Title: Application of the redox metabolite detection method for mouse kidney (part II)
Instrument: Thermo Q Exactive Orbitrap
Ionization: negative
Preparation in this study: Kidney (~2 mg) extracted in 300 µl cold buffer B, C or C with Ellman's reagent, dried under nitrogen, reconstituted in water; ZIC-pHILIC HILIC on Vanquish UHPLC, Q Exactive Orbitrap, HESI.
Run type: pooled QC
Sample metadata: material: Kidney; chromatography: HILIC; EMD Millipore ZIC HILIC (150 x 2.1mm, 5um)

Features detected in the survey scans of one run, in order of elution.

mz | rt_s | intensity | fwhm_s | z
351.057 | 578 | 2.0e5 | 3 | -
338.073 | 578 | 4.7e5 | 15 | 1
359.045 | 578 | 3.5e5 | 10 | -
321.130 | 578 | 3.3e5 | 14 | -
146.039 | 578 | 3.0e5 | 9 | -
277.943 | 578 | 2.9e5 | 25 | -
225.099 | 578 | 2.8e5 | 12 | -
202.003 | 578 | 2.8e5 | 16 | -
78.959 | 578 | 2.5e5 | 12 | -
280.020 | 578 | 2.1e5 | 10 | -
146.051 | 578 | 2.0e5 | 7 | -
257.981 | 578 | 1.9e5 | 4 | -
261.109 | 578 | 1.5e5 | 16 | -
293.043 | 578 | 1.3e5 | 10 | -
250.019 | 578 | 1.2e5 | 15 | -
337.051 | 578 | 1.1e5 | 10 | -
264.109 | 578 | 8.1e4 | 12 | -
99.045 | 578 | 7.9e4 | 15 | -
327.997 | 578 | 7.2e4 | 8 | -
375.019 | 578 | 7.2e4 | 9 | -
188.962 | 578 | 7.1e4 | 10 | -
339.200 | 578 | 7.1e4 | 3 | -
137.941 | 578 | 6.6e4 | 21 | -
199.098 | 578 | 6.5e4 | 16 | -
506.099 | 578 | 6.0e4 | 9 | -
449.056 | 578 | 5.9e4 | 7 | -
122.033 | 578 | 5.7e4 | 12 | -
399.059 | 578 | 5.5e4 | 6 | -
223.134 | 578 | 5.1e4 | 12 | -
471.038 | 578 | 4.9e4 | 7 | -
500.081 | 578 | 4.8e4 | 6 | -
353.084 | 578 | 4.8e4 | 7 | -
187.098 | 578 | 4.7e4 | 6 | -
302.002 | 579 | 6.8e4 | 9 | -
104.035 | 580 | 2.8e5 | 18 | -
320.011 | 580 | 2.1e5 | 9 | -
331.046 | 580 | 1.8e5 | 12 | -
103.999 | 580 | 1.8e5 | 92 | -
353.028 | 580 | 1.6e5 | 12 | -
186.026 | 580 | 1.4e5 | 15 | -
